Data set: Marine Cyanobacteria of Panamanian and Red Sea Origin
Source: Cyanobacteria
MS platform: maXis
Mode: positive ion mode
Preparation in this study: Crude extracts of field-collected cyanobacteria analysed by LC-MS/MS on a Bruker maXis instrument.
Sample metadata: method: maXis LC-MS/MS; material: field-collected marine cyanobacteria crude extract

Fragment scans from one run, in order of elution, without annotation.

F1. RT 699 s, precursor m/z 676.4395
140.1065/1.85;236.1215/1.05;378.1791/1.09;396.1917/35.42;397.1945/10.28;398.1903/10.16;399.1907/3.21;602.3976/1.11;674.4158/2.22;676.4317/100.00

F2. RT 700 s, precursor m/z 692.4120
140.1075/9.97;162.0925/5.69;271.1131/3.89;364.1676/8.03;365.1682/3.89;366.1604/5.50;688.4162/4.14;689.5077/6.91;690.4410/3.50;692.4056/100.00

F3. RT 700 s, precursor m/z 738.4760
118.1188/13.31;181.0492/13.59;383.2012/13.01;396.1915/57.23;397.2042/21.18;398.1843/16.59;678.4448/46.07;679.4492/15.59;680.4484/18.46;738.4700/100.00

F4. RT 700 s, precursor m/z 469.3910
212.1790/4.17;427.2757/5.64;428.2795/5.20;466.2462/5.20;466.5325/3.07;467.3396/11.42;469.3865/100.00

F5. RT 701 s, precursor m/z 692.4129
140.1078/3.86;162.0892/4.69;364.1646/8.47;365.1667/2.70;366.1628/2.62;555.3085/2.77;660.4850/2.81;689.5128/3.38;690.5180/4.20;692.4061/100.00

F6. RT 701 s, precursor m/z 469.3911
100.0774/8.44;249.1430/2.29;427.2865/9.83;429.3804/2.71;466.3786/2.83;467.3322/15.43;467.5040/3.01;469.3879/100.00

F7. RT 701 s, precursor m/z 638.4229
140.1077/45.41;162.0883/8.28;364.1642/10.35;396.1922/43.26;397.1946/11.13;398.1921/11.13;577.4674/8.34;620.4073/8.80;635.4760/12.10;638.4160/100.00

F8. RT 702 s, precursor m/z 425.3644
109.1102/7.28;159.1122/5.00;175.1167/3.77;393.3559/4.56;411.3716/5.87;425.3602/100.00

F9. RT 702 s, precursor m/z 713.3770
140.1036/7.60;146.1165/5.85;349.1980/6.93;534.2391/5.85;535.2694/34.59;709.4702/11.30;710.4716/7.81;710.5986/7.81;711.4583/9.42;713.3698/100.00

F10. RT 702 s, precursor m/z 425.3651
149.0923/3.03;152.0281/3.78;163.1075/3.47;175.1101/3.09;211.1546/3.47;329.2768/3.90;411.3635/6.62;422.3457/3.16;423.3917/3.53;425.3615/100.00

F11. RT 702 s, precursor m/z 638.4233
140.1069/22.13;158.1206/7.24;176.1302/7.09;360.1926/10.94;396.1908/54.00;397.1938/8.42;398.1893/10.86;577.4521/16.85;634.4682/10.94;638.4152/100.00

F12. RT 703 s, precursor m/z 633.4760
140.1068/10.03;358.1921/3.77;376.2000/4.02;396.1901/8.75;507.3394/3.89;525.3342/4.09;630.4331/17.69;630.5193/5.43;631.4384/12.32;633.4689/100.00

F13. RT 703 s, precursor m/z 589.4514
151.1515/14.26;156.0775/12.10;173.0810/14.09;173.1357/10.28;277.1818/11.78;384.3155/10.61;386.2713/12.43;571.4244/10.78;587.4652/100.00;587.5311/32.33

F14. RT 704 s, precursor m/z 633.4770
155.0916/4.66;370.2246/4.09;376.2073/9.38;377.2119/5.68;396.1931/6.37;441.2843/4.26;465.3347/4.03;630.4341/17.85;631.4420/7.95;633.4700/100.00

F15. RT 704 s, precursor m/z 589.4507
177.0883/5.13;190.0667/5.13;193.0468/5.04;299.2268/5.38;463.2946/6.89;481.2739/6.81;503.2397/5.38;536.6864/5.71;587.4642/55.62;589.4464/100.00

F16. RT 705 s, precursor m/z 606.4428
140.1067/20.06;192.0668/9.47;276.1642/9.75;322.1662/30.91;435.2981/8.17;603.4213/100.00;603.5485/11.51;604.3837/36.30;604.4275/59.91;606.4353/42.43

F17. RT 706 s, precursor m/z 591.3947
140.1079/6.60;420.2358/10.17;479.2585/8.25;503.2458/50.73;504.2450/19.07;505.2575/7.24;549.2858/18.91;550.2911/13.21;589.4440/100.00;591.3868/51.71

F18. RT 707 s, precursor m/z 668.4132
140.1064/4.39;162.0871/6.78;364.1664/5.00;366.1669/7.12;429.0929/4.27;529.2944/3.25;648.4189/3.10;665.4393/4.05;666.4348/8.13;668.4050/100.00

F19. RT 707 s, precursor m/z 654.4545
140.1066/55.08;158.1171/25.71;356.1972/32.59;374.2094/65.09;396.1898/29.39;579.2148/45.73;607.2097/49.05;639.2397/34.62;652.4282/62.89;654.4489/100.00

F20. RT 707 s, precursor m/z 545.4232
124.0884/17.66;125.0893/5.53;128.1070/6.07;130.1569/7.80;149.1298/5.27;293.1332/5.53;419.2713/4.67;543.3749/8.60;543.4810/4.73;545.4178/100.00

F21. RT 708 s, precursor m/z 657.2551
579.2154/54.98;580.2180/32.64;581.2121/16.21;607.2117/27.54;608.2159/13.98;609.2069/16.78;639.2401/27.34;640.2391/20.47;654.4445/14.48;657.2480/100.00

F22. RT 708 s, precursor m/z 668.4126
140.1078/8.22;253.1473/3.78;364.1668/4.81;396.2025/3.86;441.3102/3.49;648.4263/4.31;664.5417/3.65;665.4401/6.93;666.4302/8.38;668.4058/100.00

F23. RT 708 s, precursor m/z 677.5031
123.0792/3.78;155.1059/4.51;158.1184/3.63;167.0692/3.20;190.1455/4.75;374.2102/6.21;396.1920/14.04;398.1849/6.25;674.4597/8.29;677.4969/100.00

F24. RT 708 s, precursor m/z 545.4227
124.0862/13.90;125.0833/5.18;130.1590/5.24;253.2074/3.67;280.8614/3.61;333.1610/5.12;419.2749/6.81;420.2691/4.25;543.3972/5.35;545.4175/100.00

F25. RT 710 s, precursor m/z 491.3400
131.0918/4.99;209.0811/3.77;488.4719/5.69;489.3834/5.26;491.3342/100.00

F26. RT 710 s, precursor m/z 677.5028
123.0802/9.83;140.1057/14.70;158.1169/12.62;172.1327/9.87;356.1975/12.81;374.2107/38.62;396.1900/12.40;397.1971/7.85;675.4674/12.21;677.4973/100.00

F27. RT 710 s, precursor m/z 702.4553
140.1056/5.36;224.1671/7.12;242.1736/6.82;396.1906/45.14;397.1941/10.10;398.1870/17.99;399.1903/6.68;699.4655/5.12;700.4313/7.07;702.4467/100.00

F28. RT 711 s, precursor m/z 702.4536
140.1067/3.05;242.1749/3.43;356.2029/3.78;396.1903/33.74;397.1974/13.96;398.1902/14.77;653.1721/3.15;700.4265/3.36;700.5025/3.53;702.4476/100.00

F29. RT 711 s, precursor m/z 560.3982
123.0799/6.12;161.1308/6.41;186.9921/5.07;273.1474/5.67;273.1953/5.74;361.1668/13.43;362.1795/4.92;557.4921/7.53;558.4313/7.60;560.3925/100.00

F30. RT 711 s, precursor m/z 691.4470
159.0807/7.92;205.0854/9.14;223.0983/9.14;251.0922/31.86;252.0996/11.03;269.0963/9.54;519.2978/14.82;688.4866/9.47;689.4940/14.61;691.4401/100.00

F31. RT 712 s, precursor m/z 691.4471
205.0880/23.58;233.0780/12.30;251.0907/39.09;269.1012/9.77;519.2936/8.20;631.4160/15.81;632.4251/8.87;688.4791/12.12;689.4668/8.87;691.4399/100.00

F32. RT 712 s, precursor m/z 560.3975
125.0847/4.25;163.1516/3.99;171.0331/3.86;287.1903/4.70;441.3589/4.57;531.2453/3.86;557.4332/4.82;557.4822/5.21;557.5634/4.44;560.3923/100.00

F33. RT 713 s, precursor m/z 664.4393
123.0814/9.34;140.1066/35.62;287.2347/11.95;364.1625/16.00;396.1913/44.90;397.1928/17.81;398.1911/14.84;646.4226/22.16;662.4784/12.24;664.4321/100.00

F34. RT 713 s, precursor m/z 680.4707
140.1061/24.32;172.1368/19.46;374.2121/28.12;398.1911/31.45;676.4275/25.39;677.4340/42.58;677.4946/100.00;678.4352/60.60;678.4969/62.89;680.4683/50.05

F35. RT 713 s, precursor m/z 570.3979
123.0797/4.20;140.1068/100.00;141.1093/10.83;211.0617/6.15;218.1214/4.20;324.2135/6.98;342.1811/8.39;343.1856/4.20;360.1935/10.54;361.2004/4.78

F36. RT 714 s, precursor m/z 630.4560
140.1053/43.02;158.1176/36.99;172.1344/27.17;190.1460/13.21;356.1954/21.33;374.2086/64.06;375.2144/13.02;376.2058/44.80;627.4660/14.06;630.4479/100.00

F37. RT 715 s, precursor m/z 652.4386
123.0803/2.58;140.1075/4.49;141.1121/2.72;158.1165/3.28;396.1912/53.96;397.1931/15.88;398.1872/20.86;399.1965/3.51;636.4338/3.72;652.4311/100.00

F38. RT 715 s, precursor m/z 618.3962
140.1083/9.32;162.0895/5.95;312.1154/4.41;364.1593/6.49;479.2863/3.29;541.0673/2.70;615.4428/2.83;616.4495/4.20;616.8947/3.45;618.3887/100.00

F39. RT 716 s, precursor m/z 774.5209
146.1140/21.13;155.0667/11.88;242.1575/12.62;295.1152/11.75;352.1793/14.00;712.4817/11.88;715.4910/17.00;771.4927/11.25;772.4907/23.12;774.5109/100.00

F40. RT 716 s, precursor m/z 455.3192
144.1033/9.92;175.0128/39.53;184.1309/8.29;278.2706/7.88;315.1560/9.65;354.3746/8.97;355.3757/8.97;413.2610/9.38;453.2307/8.15;455.3127/100.00

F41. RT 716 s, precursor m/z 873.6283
315.1557/5.23;441.2970/98.14;442.2992/26.39;443.3034/5.66;453.3016/7.06;454.3037/6.04;455.3116/100.00;456.3146/32.86;457.2667/7.53;457.3164/6.17

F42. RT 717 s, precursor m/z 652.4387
140.1060/2.98;149.0975/2.60;378.1830/2.60;396.1912/33.30;397.1950/10.60;398.1871/15.80;450.3138/2.20;638.4462/4.10;650.4734/3.43;652.4318/100.00

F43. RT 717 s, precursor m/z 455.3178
175.0170/23.75;453.2290/36.25;453.3110/100.00

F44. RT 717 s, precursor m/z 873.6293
315.1567/4.82;441.2988/95.26;442.3028/23.18;443.3027/5.24;453.2931/8.66;455.3129/100.00;456.3182/32.59;457.2743/6.81;457.3236/6.35;870.5058/3.16

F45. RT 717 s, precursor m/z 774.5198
140.1047/16.08;146.1192/14.67;270.1487/14.10;288.1573/21.30;334.1654/15.80;654.4603/15.94;712.4646/12.70;714.4893/31.45;715.4895/13.96;774.5127/100.00

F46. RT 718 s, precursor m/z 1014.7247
140.1071/93.90;149.0226/19.84;275.1643/11.88;342.1818/9.34;419.3170/100.00;420.3195/33.86;596.4096/87.60;597.4118/27.86;598.4073/26.78;599.4078/18.14

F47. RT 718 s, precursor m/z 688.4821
187.0773/12.90;233.0841/28.47;251.0916/56.05;269.1029/19.13;290.1393/19.04;516.3301/19.31;519.2868/16.55;628.4585/25.17;686.4587/26.61;688.4754/100.00

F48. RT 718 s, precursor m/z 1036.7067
140.1059/3.51;441.3004/2.99;479.2960/2.49;596.4128/2.05;605.4031/2.40;618.3902/100.00;619.3923/41.72;620.3909/43.70;621.3895/8.89;622.3918/4.62

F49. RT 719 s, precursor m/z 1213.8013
140.1075/2.28;618.3906/100.00;619.3929/37.74;620.3866/36.47;621.3908/11.88;622.4012/2.67

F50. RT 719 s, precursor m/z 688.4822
251.0912/29.69;269.1008/19.25;305.1704/18.40;308.1476/29.22;516.3245/21.26;519.2950/18.30;628.4512/24.05;629.4598/17.81;686.4545/51.17;688.4764/100.00

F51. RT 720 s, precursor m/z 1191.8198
140.1069/100.00;141.1094/7.60;324.2156/7.28;342.1820/5.58;343.1853/5.82;360.1958/12.46;596.4075/47.97;597.4149/21.73;598.4047/17.93;1191.8151/13.29

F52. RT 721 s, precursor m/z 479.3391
140.1866/9.20;149.0248/9.08;157.0995/7.21;407.2020/7.71;441.2955/39.55;442.2924/7.96;477.3157/9.45;477.3570/10.08;477.4020/11.07;479.3367/100.00

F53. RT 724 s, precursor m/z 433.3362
121.0289/3.63;127.1478/10.44;141.1643/8.77;149.0233/100.00;150.0280/11.70;167.0342/6.88;275.1621/4.51;289.1798/4.96;293.1742/9.27;307.1912/6.18

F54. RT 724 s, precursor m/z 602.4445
161.0613/18.31;179.0694/28.81;207.0657/30.86;225.0774/86.57;226.0809/14.61;433.2568/41.80;490.3152/23.99;545.3780/36.79;600.4221/53.91;602.4396/100.00

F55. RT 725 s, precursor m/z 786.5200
282.1444/13.28;328.1553/17.35;346.1634/29.00;364.1722/15.17;614.3640/12.73;726.4945/20.19;727.5186/19.24;783.5406/11.11;784.5486/14.77;786.5103/100.00

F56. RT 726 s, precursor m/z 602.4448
161.0622/11.28;179.0732/12.98;225.0766/28.10;411.2783/10.90;433.2545/13.12;488.2998/9.36;490.3123/23.25;545.3765/17.72;600.4230/35.77;602.4396/100.00

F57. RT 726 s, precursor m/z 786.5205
254.1537/7.09;300.1585/8.53;318.1694/12.98;346.1645/21.86;614.3643/11.35;666.4671/6.12;667.4677/6.37;726.4960/14.11;729.5287/6.91;786.5126/100.00

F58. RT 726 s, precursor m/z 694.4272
140.1079/16.78;162.0898/6.04;364.1632/14.14;366.1598/8.69;654.3224/7.59;691.4376/16.35;691.5159/25.63;692.4507/22.24;692.5106/16.35;694.4197/100.00

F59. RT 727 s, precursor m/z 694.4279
140.1055/17.37;158.1202/6.67;364.1643/11.91;365.1654/5.60;366.1648/6.52;691.4475/10.35;691.5115/39.36;692.4632/17.94;692.5059/15.60;694.4209/100.00

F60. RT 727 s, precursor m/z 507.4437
224.1065/4.26;255.2280/3.66;337.2042/3.59;491.4247/3.06;504.4238/2.91;505.3472/14.20;505.4220/3.29;507.4362/100.00
